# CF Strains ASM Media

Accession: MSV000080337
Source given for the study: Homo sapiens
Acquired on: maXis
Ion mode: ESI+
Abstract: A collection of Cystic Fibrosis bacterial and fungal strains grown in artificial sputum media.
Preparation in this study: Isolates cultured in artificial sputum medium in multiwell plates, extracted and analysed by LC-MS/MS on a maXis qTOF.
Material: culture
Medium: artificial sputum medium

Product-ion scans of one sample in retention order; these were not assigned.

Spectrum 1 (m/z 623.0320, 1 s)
331.9544  17%
393.9726  42%
415.9678  37%
473.1806  16%
475.9992  16%
477.9898  39%
540.0056  100%
541.0018  19%
558.0140  45%
623.0334  73%

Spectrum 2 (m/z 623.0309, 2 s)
351.9570  24%
393.9686  47%
413.9799  21%
415.9771  22%
455.9862  33%
457.9818  22%
475.9927  28%
540.0045  100%
558.0161  50%
623.0320  88%

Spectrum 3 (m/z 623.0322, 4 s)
229.9184  16%
292.9201  23%
393.9665  28%
455.9819  21%
457.9825  16%
477.9897  43%
540.0063  100%
541.0060  19%
558.0150  35%
623.0279  82%

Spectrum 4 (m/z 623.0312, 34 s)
393.9708  32%
415.9719  25%
455.9822  31%
457.9871  25%
477.9857  20%
496.0097  23%
540.0035  100%
541.0087  25%
558.0151  53%
623.0344  84%

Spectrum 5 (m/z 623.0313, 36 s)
226.0496  19%
290.9287  18%
331.9501  17%
415.9707  18%
455.9911  34%
477.9871  48%
540.0066  100%
541.0055  22%
558.0163  36%
623.0330  70%

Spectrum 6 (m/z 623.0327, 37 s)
331.9643  16%
354.9659  23%
396.9461  15%
415.9670  50%
475.9966  51%
477.9880  33%
540.0063  59%
541.0045  34%
558.0156  21%
623.0369  100%

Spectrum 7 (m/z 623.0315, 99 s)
212.9096  17%
291.9514  25%
331.9544  24%
351.9651  19%
455.9844  26%
475.9969  36%
477.9898  64%
540.0063  100%
558.0143  26%
623.0312  71%

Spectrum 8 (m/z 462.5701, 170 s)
127.0895  27%
143.0814  22%
183.1486  25%
212.1457  24%
255.1443  20%
290.1403  24%
291.1265  22%
329.1890  20%
442.2400  100%
452.1852  21%

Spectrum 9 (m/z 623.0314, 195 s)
62.8996  28%
353.9646  26%
363.9805  24%
455.9921  28%
475.9958  46%
477.9867  62%
492.6835  26%
494.0037  30%
540.0031  95%
623.0335  100%

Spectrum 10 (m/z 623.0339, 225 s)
247.9326  30%
274.9324  34%
292.9274  29%
331.9540  33%
393.9705  29%
455.9823  32%
477.9867  50%
540.0060  100%
558.0201  53%
623.0316  84%

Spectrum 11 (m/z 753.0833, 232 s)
177.0850  13%
276.1664  13%
321.1366  12%
399.0268  100%
400.0306  23%
450.1989  14%
463.2618  12%
546.9196  13%
605.0857  12%
717.1595  12%

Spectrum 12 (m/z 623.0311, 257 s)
351.9560  33%
413.9775  26%
455.9847  32%
457.9803  42%
475.9989  43%
477.9888  68%
540.0070  100%
541.0045  28%
558.0181  46%
623.0294  86%

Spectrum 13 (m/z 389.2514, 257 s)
116.0394  12%
149.0235  22%
149.0466  13%
184.0945  12%
202.1025  13%
203.1608  12%
302.1924  14%
326.9661  13%
345.0338  14%
389.2495  100%

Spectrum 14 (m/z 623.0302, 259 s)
351.9493  28%
413.9751  24%
415.9700  27%
423.1185  21%
455.9865  27%
475.9900  31%
477.9873  43%
540.0073  100%
558.0203  35%
623.0309  81%

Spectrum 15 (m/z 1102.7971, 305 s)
482.9360  13%
540.9133  46%
541.9212  23%
542.9114  47%
543.9260  12%
560.8950  33%
561.9025  25%
562.8928  100%
563.8986  32%
564.8920  46%

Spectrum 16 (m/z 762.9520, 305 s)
596.8719  34%
612.8856  24%
614.8801  100%
616.8781  48%
668.9135  24%
669.9038  29%
670.9076  55%
671.9185  34%
672.9061  58%
692.9040  24%

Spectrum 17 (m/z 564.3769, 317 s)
130.9978  23%
196.1082  26%
202.1106  27%
254.1884  23%
256.0331  25%
258.9102  23%
387.1657  24%
404.0233  24%
457.1255  25%
564.3729  100%

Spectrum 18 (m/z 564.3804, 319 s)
120.0497  76%
125.0335  85%
139.0138  79%
260.0981  76%
323.2629  72%
340.9137  96%
360.8589  92%
452.1873  72%
469.1674  75%
562.4904  100%

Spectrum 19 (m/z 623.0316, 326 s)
188.0067  23%
393.9676  60%
409.1598  32%
413.9739  21%
455.9854  32%
475.9978  34%
540.0060  100%
541.0076  28%
558.0233  42%
623.0273  86%

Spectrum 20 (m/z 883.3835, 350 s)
131.0023  21%
172.9928  14%
228.9760  12%
298.1416  12%
307.1081  11%
432.2076  12%
453.1890  100%
454.1875  29%
455.1909  17%
792.8329  12%

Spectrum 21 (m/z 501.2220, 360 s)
164.9290  17%
176.0811  13%
209.0877  12%
257.0453  12%
276.9330  13%
331.1258  12%
391.0551  12%
409.1761  100%
410.1752  57%
412.2756  14%

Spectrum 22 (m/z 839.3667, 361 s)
235.7572  16%
367.1848  19%
409.1703  21%
410.1723  30%
425.8134  15%
453.1897  100%
454.1840  36%
577.5057  16%
692.6813  15%
836.1372  15%

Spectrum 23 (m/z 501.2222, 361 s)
121.0994  20%
200.0948  14%
298.9485  15%
324.2283  14%
325.1524  14%
331.1732  15%
360.0434  14%
409.1760  100%
409.3060  13%
410.1833  49%

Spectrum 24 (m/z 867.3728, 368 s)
311.0047  3%
437.1930  13%
438.1969  7%
445.9950  4%
452.3650  3%
453.1671  100%
454.1701  28%
455.1718  6%
456.1866  4%
603.5396  4%

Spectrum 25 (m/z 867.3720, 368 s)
184.0726  5%
343.9704  4%
436.2133  4%
437.1946  15%
453.1666  100%
453.2738  8%
453.8324  4%
454.1715  30%
455.1702  10%
456.1623  8%

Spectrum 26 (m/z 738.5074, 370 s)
117.0907  28%
181.0562  22%
373.1856  17%
437.1938  100%
438.1913  38%
439.1986  17%
439.2573  18%
571.0557  20%
644.0084  19%
738.5085  50%

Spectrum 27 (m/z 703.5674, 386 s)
128.0680  9%
184.0734  100%
184.1103  10%
185.0733  11%
296.8114  9%
366.0812  9%
437.1561  8%
441.7816  9%
596.0730  8%
606.5384  8%

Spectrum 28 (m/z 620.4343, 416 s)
90.0657  27%
277.2133  28%
305.1640  24%
333.0103  32%
351.9589  34%
413.9778  30%
477.9877  35%
540.0099  100%
541.0142  31%
558.0185  38%

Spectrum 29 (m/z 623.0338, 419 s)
341.1196  20%
393.9686  55%
455.9945  21%
470.7537  21%
475.9951  24%
477.9916  27%
540.0109  76%
558.0150  40%
621.0967  20%
623.0347  100%

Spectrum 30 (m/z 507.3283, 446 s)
139.1334  12%
207.1006  12%
312.2047  12%
318.6973  13%
320.0401  13%
354.2099  12%
386.2742  13%
461.2722  20%
505.3662  13%
507.3286  100%

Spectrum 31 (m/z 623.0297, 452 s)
178.0409  19%
269.9512  17%
325.3424  21%
329.9552  17%
331.9571  25%
353.9514  17%
455.9843  43%
477.9907  27%
540.0060  100%
623.0279  64%

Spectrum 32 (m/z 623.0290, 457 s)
320.2284  38%
413.9684  37%
455.9877  41%
475.9951  34%
477.9920  39%
540.0000  75%
541.0076  41%
558.0199  100%
620.4361  34%
623.0339  87%

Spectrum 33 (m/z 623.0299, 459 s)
320.9903  21%
333.9431  21%
351.9561  23%
450.7006  24%
455.9878  31%
475.9945  25%
477.9871  39%
540.0025  100%
620.4590  42%
623.0278  99%

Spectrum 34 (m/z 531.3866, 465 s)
91.0550  13%
131.0683  11%
143.0933  13%
202.1105  13%
222.0092  13%
282.9330  14%
369.3479  12%
421.0971  11%
438.2207  12%
531.3857  100%

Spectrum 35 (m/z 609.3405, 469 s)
177.1167  6%
180.1374  7%
184.0751  13%
185.0745  6%
185.1043  7%
214.1395  8%
371.2798  6%
467.3673  16%
468.3644  8%
609.3392  100%

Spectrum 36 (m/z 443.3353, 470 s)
93.0710  13%
95.0936  18%
185.9328  12%
194.1007  18%
253.0867  13%
283.2651  35%
300.2908  12%
340.3176  19%
401.2033  12%
443.3340  100%

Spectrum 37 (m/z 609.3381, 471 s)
122.1058  11%
173.9511  10%
176.1445  10%
184.0734  10%
313.2981  9%
341.3005  10%
361.2217  10%
433.7094  9%
467.3687  11%
609.3382  100%

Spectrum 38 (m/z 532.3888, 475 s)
84.0808  24%
210.1183  22%
340.7966  35%
341.2664  23%
343.2265  32%
360.7271  28%
361.1917  26%
509.5940  22%
525.3068  20%
532.3890  100%

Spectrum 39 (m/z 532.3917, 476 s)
136.0533  18%
269.1814  20%
270.1933  16%
361.0252  23%
410.2643  19%
417.2959  17%
445.2438  19%
473.2841  16%
513.2844  24%
532.3861  100%

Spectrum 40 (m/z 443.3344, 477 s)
102.0936  14%
133.1039  9%
136.0648  14%
151.0039  11%
191.1129  9%
206.9690  10%
240.0374  10%
282.2713  10%
402.2510  10%
443.3340  100%

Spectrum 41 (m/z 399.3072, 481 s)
137.1361  7%
147.0440  8%
175.1569  8%
184.0697  17%
199.0816  9%
296.2985  9%
333.2902  7%
353.3469  7%
394.8982  8%
399.3083  100%

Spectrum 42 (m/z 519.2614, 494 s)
87.0430  13%
137.0197  11%
165.1107  11%
270.3245  13%
307.1046  11%
308.1113  13%
359.2113  11%
476.3039  11%
485.3660  12%
519.2596  100%

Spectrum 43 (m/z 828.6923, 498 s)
134.0919  9%
184.0748  100%
186.0781  10%
202.1841  10%
252.2715  14%
264.2676  17%
265.2737  14%
339.2863  9%
577.5446  8%
689.6484  15%

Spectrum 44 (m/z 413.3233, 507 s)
82.9436  14%
133.0672  15%
159.1273  15%
204.0425  17%
249.1616  11%
324.3361  11%
339.2165  13%
353.2790  12%
410.4817  15%
413.3224  100%

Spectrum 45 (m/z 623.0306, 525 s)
252.2675  30%
264.2663  52%
265.2726  30%
393.9669  39%
455.9901  31%
476.0002  33%
540.0054  58%
549.7548  34%
558.0218  38%
623.0322  100%

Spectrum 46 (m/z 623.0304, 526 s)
95.0859  17%
265.2498  18%
269.0023  18%
283.2629  17%
287.9440  29%
413.9758  20%
475.9813  19%
540.0059  55%
558.0142  32%
623.0258  100%

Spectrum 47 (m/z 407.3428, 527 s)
83.0705  14%
124.9996  18%
144.0797  15%
184.0741  27%
194.2339  15%
195.0935  16%
264.2651  24%
307.2620  15%
367.2275  15%
407.3435  100%

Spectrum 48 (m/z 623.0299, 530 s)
264.2671  100%
274.9355  36%
290.9291  36%
351.9619  30%
413.9730  29%
455.9850  28%
477.9787  47%
540.0009  53%
541.0029  28%
623.0320  40%

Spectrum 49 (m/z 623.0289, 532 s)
106.0478  63%
187.0947  41%
264.2659  66%
415.9702  38%
455.9820  62%
475.9895  53%
477.9880  60%
540.0061  92%
558.0152  58%
623.0372  100%

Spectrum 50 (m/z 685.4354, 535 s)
87.0392  9%
97.0655  9%
119.0846  9%
124.9980  8%
161.0792  10%
184.0757  26%
241.1383  11%
552.3221  9%
682.5956  8%
685.4363  100%

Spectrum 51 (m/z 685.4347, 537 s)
62.9770  7%
101.8608  7%
184.0694  11%
250.1807  7%
283.2643  13%
352.1853  6%
438.3376  6%
473.9117  6%
665.4594  12%
685.4354  100%

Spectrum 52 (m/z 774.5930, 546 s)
111.0825  8%
184.0734  100%
185.1907  9%
341.2990  11%
391.2792  8%
533.4321  9%
618.5175  9%
631.5698  10%
675.6306  10%
772.5768  8%

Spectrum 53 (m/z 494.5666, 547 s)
111.0826  9%
184.8935  7%
258.2805  7%
262.1251  7%
271.8723  8%
351.1565  8%
417.7674  7%
434.3596  8%
471.9361  7%
494.5665  100%

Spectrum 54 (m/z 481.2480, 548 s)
86.0960  19%
123.1163  9%
189.1588  11%
225.0468  10%
240.2687  9%
243.2885  10%
275.0795  12%
333.1847  9%
425.1819  39%
481.2481  100%

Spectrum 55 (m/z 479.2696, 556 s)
123.1139  12%
151.1458  12%
202.2209  14%
204.9836  13%
269.3055  12%
309.9926  13%
341.3179  14%
367.1930  12%
403.1849  12%
479.2690  100%

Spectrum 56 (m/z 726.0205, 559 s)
99.0835  14%
185.0772  20%
186.1300  36%
215.1420  32%
216.1455  15%
273.1848  15%
434.9271  15%
587.4764  18%
685.4329  100%
686.4355  24%

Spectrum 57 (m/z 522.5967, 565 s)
113.0840  14%
126.9972  14%
241.1444  12%
270.3115  12%
287.8156  13%
308.1298  12%
392.2946  11%
462.4235  11%
520.5811  12%
522.5965  100%

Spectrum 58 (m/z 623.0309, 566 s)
158.0860  33%
264.2707  100%
282.2802  36%
331.9635  32%
414.0338  51%
475.9939  46%
477.9932  46%
540.0048  43%
558.0130  54%
623.0341  69%

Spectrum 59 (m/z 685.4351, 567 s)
115.0777  12%
116.0885  11%
130.0645  10%
144.0844  9%
157.1253  9%
389.2379  9%
439.3330  11%
447.2935  9%
646.4071  9%
685.4352  100%

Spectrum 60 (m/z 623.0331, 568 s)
125.9935  28%
264.2684  100%
265.2708  44%
282.3151  28%
338.3497  30%
477.9824  31%
540.0003  46%
540.0844  30%
558.0205  48%
623.0291  73%
